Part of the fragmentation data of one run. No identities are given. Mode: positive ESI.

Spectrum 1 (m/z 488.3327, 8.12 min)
strong (>30%): 488.3317
weak (<5%): 85.0999 89.0586 124.0796 133.0852 144.0757 155.0983 166.0881 177.1107 188.1030 199.1261 221.1391 351.2009 351.7030 477.3396 477.8454

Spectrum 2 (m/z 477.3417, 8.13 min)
strong (>30%): 89.0584 133.0854 144.0768 166.0923 177.1111 188.1015 210.1205 351.2000 437.2354
medium (5-30%): 85.1001 145.0843 221.1363 232.1310 253.2989 276.1544 326.2986 333.1886 351.7036

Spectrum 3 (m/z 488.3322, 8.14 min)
strong (>30%): 488.3330
weak (<5%): 85.0999 89.0586 124.0771 133.0848 155.0978 166.0863 177.1116 188.1017 210.1163 221.1381 254.1416 351.1966 351.6977 477.3385 477.8456

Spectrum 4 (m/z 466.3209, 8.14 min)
strong (>30%): 466.3193
medium (5-30%): 133.0853
weak (<5%): 85.0998 89.0595 90.0615 102.0670 124.0804 144.0770 155.0991 175.0990 177.1132 188.1044 199.1258 221.1352 243.1479 265.1629 459.2817 463.4275

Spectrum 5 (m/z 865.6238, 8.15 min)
strong (>30%): 865.6234
weak (<5%): 861.6694

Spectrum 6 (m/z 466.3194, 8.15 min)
strong (>30%): 466.3190
weak (<5%): 83.0822 89.0577 133.0872 146.0922 161.1334 166.0939 168.1161 177.1099 180.1362 199.1227 221.1398 254.1471 310.3101 340.7079 463.3069 463.4266 464.4280

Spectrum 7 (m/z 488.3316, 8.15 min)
strong (>30%): 488.3315
weak (<5%): 89.0586 133.0700 133.0852 144.0772 155.0993 177.1113 188.1035 221.1400 232.1264 233.1127 351.2018 351.7037 477.8471 480.0310 481.2660 485.3429 486.3537

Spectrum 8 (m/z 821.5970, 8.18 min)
strong (>30%): 821.5969
weak (<5%): 817.6451

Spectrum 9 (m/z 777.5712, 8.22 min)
strong (>30%): 777.5708
weak (<5%): 773.6167

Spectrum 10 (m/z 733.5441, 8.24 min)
strong (>30%): 733.5445
weak (<5%): 731.4701

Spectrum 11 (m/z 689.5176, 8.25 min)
strong (>30%): 689.5181
weak (<5%): 686.5665

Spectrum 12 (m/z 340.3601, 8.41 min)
strong (>30%): 340.3589
weak (<5%): 83.0458 88.0723 108.0960 114.0917 151.1103 177.0556 191.1439 199.1434 207.0992 225.2257 265.0826 303.3021 321.3171 322.3168 338.1908 338.2842 338.3383

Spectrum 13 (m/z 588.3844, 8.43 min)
strong (>30%): 588.3824
medium (5-30%): 108.0872 182.9724 237.1225 282.2822 305.2303 323.2326 347.0352 351.9754 391.3147 409.3489 558.0183 585.3586 585.4294 585.4674 586.0483 586.3895 586.4554

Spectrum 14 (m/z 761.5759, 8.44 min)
strong (>30%): 761.5732
medium (5-30%): 421.2259 707.4642 757.5340 758.5117 758.6424 759.4532 759.5355
weak (<5%): 108.0894 189.1658 291.2192 343.2300 350.2043 399.2873 454.3362 677.9810 728.5591 759.4075

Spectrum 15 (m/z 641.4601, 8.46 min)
strong (>30%): 641.4626
medium (5-30%): 638.4943 639.4633
weak (<5%): 102.0692 108.0832 158.1035 159.0666 193.1188 220.1855 267.1834 387.2762 500.3575 569.3115 631.8765 638.3777 638.4379 638.7809 639.5961

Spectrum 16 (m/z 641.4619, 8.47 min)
strong (>30%): 641.4613
medium (5-30%): 639.4683
weak (<5%): 85.1022 116.0772 135.1196 177.1083 339.3323 371.2215 411.1557 455.3648 599.4681 621.4293 623.4837 638.3599 638.4759 639.5082 639.7708 639.9515

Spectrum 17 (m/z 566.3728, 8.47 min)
strong (>30%): 566.3721
medium (5-30%): 81.0687 133.0900 181.0828 195.1049 227.2014 255.2061 284.2536 311.2970 315.1603 379.1497 423.3613 441.3030 512.0248 552.4830 563.4135 564.0250 564.3695

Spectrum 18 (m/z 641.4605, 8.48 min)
strong (>30%): 641.4620
medium (5-30%): 639.4565
weak (<5%): 119.1028 277.2021 281.0955 282.2836 313.2781 380.2938 415.2655 547.3865 603.6190 638.4393 638.5227 639.2635 639.4028 639.5250 639.5721 639.9526

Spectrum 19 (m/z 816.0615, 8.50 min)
strong (>30%): 816.0661
medium (5-30%): 117.0889 186.1297 266.1451 651.4608 813.0876 813.6005 814.5135 814.5539
weak (<5%): 137.0604 166.0684 308.7006 562.8674 764.1653 777.5262 793.5261 812.5902 813.2790

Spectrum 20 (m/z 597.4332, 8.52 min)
strong (>30%): 597.4362
medium (5-30%): 280.2579 283.2875 296.2578 341.3118 595.3928 595.4634 595.5410
weak (<5%): 83.0666 117.0896 189.1317 204.1859 215.1485 217.1060 282.2790 560.5079 580.5289 594.4850

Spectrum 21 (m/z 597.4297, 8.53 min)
strong (>30%): 597.4337
medium (5-30%): 85.1001 117.0885 170.1237 280.2667 282.2810 283.2831 296.2647 325.3183 343.3103 368.3244 560.5005 577.4429 594.4893 595.4202 595.5427
weak (<5%): 188.1282 246.1656

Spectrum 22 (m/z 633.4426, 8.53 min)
strong (>30%): 633.4510
medium (5-30%): 173.0795 211.0939 361.2331 368.3217 394.7487 630.0651 630.3988 630.4490 630.5239 631.4499 631.5003
weak (<5%): 234.1839 385.2897 598.5557 614.7565 617.4280 629.7754

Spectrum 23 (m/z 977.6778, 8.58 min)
strong (>30%): 977.6733
medium (5-30%): 227.1998
weak (<5%): 176.1344 215.1458 269.1565 555.3558 565.3115 565.3606 632.6013 654.3888 756.5325 786.5339 839.5831 919.1899 957.4608 973.7269 974.7432 975.7133

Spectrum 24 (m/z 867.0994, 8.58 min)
strong (>30%): 863.6311 864.6387 865.5976 867.0979
medium (5-30%): 99.0807 115.0796 157.1201 329.1887 347.2024 491.3309 505.3435 781.5239 823.8805 862.5313 863.4977 863.5836 864.1118 864.5599

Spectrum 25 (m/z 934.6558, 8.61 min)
strong (>30%): 934.6555
medium (5-30%): 733.4841 931.7536
weak (<5%): 89.0600 217.1138 305.1476 306.1398 335.1875 353.2023 395.0139 433.2159 463.3335 499.1883 706.4011 777.0024 930.6211 931.6218 931.8867

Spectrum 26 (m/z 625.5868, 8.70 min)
strong (>30%): 622.0289
medium (5-30%): 540.0043 623.0328 624.0351
weak (<5%): 393.9730 477.9880

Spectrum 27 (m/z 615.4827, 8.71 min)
strong (>30%): 613.4389 615.4814
medium (5-30%): 161.1358 209.1353 225.9297 245.1630 245.9363 247.9329 288.9344 291.1728 325.7378 401.2688 411.3640 411.9806 539.9933 589.3871 612.4833 613.1063

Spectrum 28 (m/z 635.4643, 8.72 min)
strong (>30%): 633.4513 635.4711
medium (5-30%): 85.1054 117.0846 163.1030 165.0739 211.0659 211.0919 282.8236 283.1145 296.2616 342.2090 343.2311 350.2025 423.2661 617.4456 618.4664 632.4978

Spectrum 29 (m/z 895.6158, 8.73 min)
strong (>30%): 895.6182
medium (5-30%): 117.0927 175.1321 217.1045 248.8509 350.0038 523.3969 531.3560 743.3030 891.6255 891.6673 892.6024 892.6382 892.6930 893.0645 893.1232 893.5739 893.6390

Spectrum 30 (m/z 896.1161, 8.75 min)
strong (>30%): 896.1131
medium (5-30%): 117.0871 184.0712 262.1992 300.0732 529.3367 610.0789 758.9482 838.8791 892.5236 893.6381 894.1443 894.6148
weak (<5%): 108.0858 153.0825 238.8440 360.7484 383.2260

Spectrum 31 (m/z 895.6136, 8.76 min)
strong (>30%): 895.6127
medium (5-30%): 175.1442 249.1486 262.1901 297.1745 331.2311 367.1070 449.2538 563.3876 749.5624 815.6183 884.6237 891.5940 892.6231 892.6667 893.1312 893.5071 893.6395

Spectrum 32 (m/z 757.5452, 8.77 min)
strong (>30%): 757.5424
weak (<5%): 121.1007 153.0530 166.1452 175.1320 389.7669 403.2397 445.2476 501.2765 557.3701 585.4153 753.5728 753.7349 754.5304 754.6161 755.0799 755.4808 755.5543

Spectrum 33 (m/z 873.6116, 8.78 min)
strong (>30%): 873.6056
medium (5-30%): 117.0934 175.1308 273.6961 309.1626 445.3276 469.3273 477.4049 544.3789 580.4179 651.5264 869.5934 869.6610 870.5414 870.6569 871.1314 871.5829 871.6535

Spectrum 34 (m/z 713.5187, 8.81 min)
strong (>30%): 713.5145
medium (5-30%): 711.5212
weak (<5%): 145.1033 158.0669 175.1329 180.1029 181.1165 227.2001 233.1767 286.1869 479.2628 514.3351 554.8739 641.4595 646.5629 710.4859 710.6461 711.4262

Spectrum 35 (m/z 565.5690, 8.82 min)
strong (>30%): 282.2803 310.3108 565.5695
medium (5-30%): 227.2045 237.2003 281.2929 282.3159 283.2835 299.3065 300.3078 309.3317 311.2827 311.3219 327.3433 520.4947 562.4102 563.3568 563.4260

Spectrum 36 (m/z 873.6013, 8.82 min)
strong (>30%): 873.6014
medium (5-30%): 175.1276 233.1770 871.6127
weak (<5%): 108.0823 115.0706 165.0915 185.1142 195.1437 204.1543 323.2332 360.2586 486.3037 757.5444 778.4673 862.6185 870.6110 871.4715

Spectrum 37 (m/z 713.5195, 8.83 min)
strong (>30%): 713.5168
weak (<5%): 89.0569 133.0862 153.1340 227.1991 243.2114 324.3054 423.3464 454.9724 481.2346 541.3364 561.4240 710.5217 711.0332 711.1054 711.4641 711.5314 711.9734

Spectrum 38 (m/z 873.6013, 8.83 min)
strong (>30%): 873.6027
medium (5-30%): 215.1481 690.4395 871.1050 871.6313
weak (<5%): 99.0788 152.1145 161.1128 186.1231 273.1847 291.2166 292.1516 469.1707 563.3744 703.4634 869.6507 870.5668 870.6393

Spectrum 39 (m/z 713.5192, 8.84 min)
strong (>30%): 713.5186
weak (<5%): 111.1130 175.1338 181.0911 265.1775 300.2291 342.9094 438.2928 485.4058 635.9790 656.5343 709.5571 710.4667 711.0199 711.3294 711.5041 711.5931 711.9576

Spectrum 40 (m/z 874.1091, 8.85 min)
strong (>30%): 874.1021
medium (5-30%): 175.1308 621.4205 870.5885 871.1106 871.6133 872.1163 872.5956
weak (<5%): 123.0730 261.1762 421.2741 428.9643 462.9740 619.4480 633.2969 679.4604 794.5511 871.5264

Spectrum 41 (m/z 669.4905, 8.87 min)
strong (>30%): 669.4873
medium (5-30%): 166.1236 323.7289 631.4255 667.5082
weak (<5%): 97.0997 121.1020 235.0910 243.1893 364.4172 417.2260 441.2659 496.9626 570.3467 610.6660 635.4979 666.4935 667.2750

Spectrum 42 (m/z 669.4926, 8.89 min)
strong (>30%): 669.4939
medium (5-30%): 666.4567 667.4648 667.5426
weak (<5%): 108.0866 114.0583 215.1211 219.1371 245.8383 273.1897 306.1687 322.2151 387.2437 389.2617 419.3199 469.3072 610.3330 667.4027

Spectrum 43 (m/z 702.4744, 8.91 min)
strong (>30%): 699.5483 702.4673
medium (5-30%): 117.0893 157.1199 173.1132 233.1721 274.1472 287.8643 298.2756 303.7004 417.2400 417.2942 422.3876 424.3704 506.4019 664.1800 699.5028 700.4805

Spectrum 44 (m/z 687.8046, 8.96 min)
strong (>30%): 685.5137 687.8008
medium (5-30%): 99.0430 99.0729 117.0923 157.1253 235.1624 253.8466 282.1837 345.1517 352.7154 405.2246 429.2830 663.1530 684.5250 684.9540 685.4448 686.1401

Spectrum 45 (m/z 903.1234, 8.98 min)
strong (>30%): 903.1285
medium (5-30%): 117.0928 213.1009 215.1702 233.1716 247.0365 331.1398 347.1469 357.1514 463.2425 645.4321 681.4509 883.6387 899.6758 900.1506 900.5707 900.6532 901.1543

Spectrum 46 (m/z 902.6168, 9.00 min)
strong (>30%): 902.6231
medium (5-30%): 117.0902 886.6522 899.6476 900.1090 900.6322
weak (<5%): 157.1205 195.1466 241.2493 265.1566 281.1422 307.2620 563.3718 573.4476 840.1425 898.6545 898.7136 899.5938

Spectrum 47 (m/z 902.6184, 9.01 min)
strong (>30%): 902.6270
medium (5-30%): 175.1279 401.2344 506.3359 561.9797 621.4302 707.5161
weak (<5%): 213.0954 217.1009 217.1600 233.1777 271.1993 742.5626 766.9100 774.6392 793.9548 891.6111 899.6449

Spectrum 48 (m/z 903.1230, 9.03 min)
strong (>30%): 903.1271
medium (5-30%): 176.1352 184.0754 215.0191 447.3082 735.5618 835.3812 899.6213 899.6971 900.1221 900.6066 900.6461 901.5927
weak (<5%): 166.1273 612.9173 736.0129 848.8474 901.5200

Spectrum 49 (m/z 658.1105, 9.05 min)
strong (>30%): 658.1118
medium (5-30%): 117.0883 166.1307 214.1422 215.1500 235.1642 257.8446 279.8638 361.2638 396.3533 401.2305 402.2309 403.2430 487.2374 621.4103 654.4631 655.4986 656.5172

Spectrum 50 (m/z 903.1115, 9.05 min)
strong (>30%): 104.0733 115.0791 125.0190 148.9852 304.1534 389.1815 696.8492 697.7817 739.5461 886.2809 888.6730 892.5891 898.5623 899.6081 899.6530 899.9586 901.1432 901.5817

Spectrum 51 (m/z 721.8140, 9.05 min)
strong (>30%): 719.5020 721.8156
medium (5-30%): 97.0586 159.1238 175.1329 254.1468 262.2535 308.2657 324.1922 355.2028 428.3124 440.2999 533.2726 665.4163 680.4199 718.5323 718.5847 719.6494

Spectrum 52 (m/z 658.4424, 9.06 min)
strong (>30%): 658.4492
medium (5-30%): 90.9684 108.0851 117.0937 127.1496 166.1234 201.1397 215.1482 335.2226 403.2423 441.9689 525.8464 628.3734 654.8367 654.9693 655.4476 655.4927 655.9496

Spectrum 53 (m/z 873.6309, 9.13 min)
strong (>30%): 873.6281
medium (5-30%): 101.0963 273.1864 315.2383 325.8858 371.2466 514.3577 545.3100 641.9493 649.5141 869.5602 869.6541 870.6227 870.6897 871.4592 871.6014 871.6640
weak (<5%): 617.5251

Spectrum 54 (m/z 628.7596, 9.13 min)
strong (>30%): 628.7548
medium (5-30%): 101.0944 115.0749 157.1204 166.1284 169.0884 179.1136 190.9051 215.1504 244.1668 310.3153 561.3535 590.2817 625.0266 625.4268 625.4598 625.5027 626.5818

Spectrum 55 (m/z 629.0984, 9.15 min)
strong (>30%): 629.0915
medium (5-30%): 99.1181 101.0629 117.0905 157.1009 166.1291 191.9029 195.1537 215.1801 291.2147 350.3145 495.2930 622.4276 625.3215 625.4797 625.9394 627.2679 627.4620

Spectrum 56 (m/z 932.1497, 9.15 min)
strong (>30%): 932.1447
medium (5-30%): 87.0406 115.0773 157.1168 159.1463 166.1357 175.1311 252.1376 282.1418 300.3063 324.1856 346.1375 355.2385 399.3120 685.4600 929.9725 930.0959 930.6456

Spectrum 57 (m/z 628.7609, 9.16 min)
strong (>30%): 628.7596
medium (5-30%): 99.0802 108.0844 117.0911 121.1027 175.1329 186.1241 190.9026 195.1453 219.2162 233.1825 411.3529 540.9999 624.9338 625.0209 625.4344 625.4888 626.4984

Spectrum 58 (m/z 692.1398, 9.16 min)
strong (>30%): 689.4924 692.1317
medium (5-30%): 85.1017 99.0800 137.1086 147.1057 149.1333 157.1242 261.1723 268.1732 279.1431 389.1197 506.3555 606.0189 663.5488 687.5223 689.9895 690.4574

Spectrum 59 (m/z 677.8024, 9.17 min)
strong (>30%): 674.4938 674.9915 677.7949
medium (5-30%): 108.0833 117.0866 169.1285 205.2032 215.1531 217.1049 230.1519 234.1855 245.1755 247.8309 254.1411 273.1526 273.1826 675.2020 675.5064

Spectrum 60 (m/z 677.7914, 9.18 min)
strong (>30%): 674.4940 674.9997 675.5150 677.7957
medium (5-30%): 195.7989 235.1569 266.8220 423.7144 433.2767 439.2668 447.2890 606.4730 639.4576 674.1296 674.1920 674.7638 675.9816 676.1427
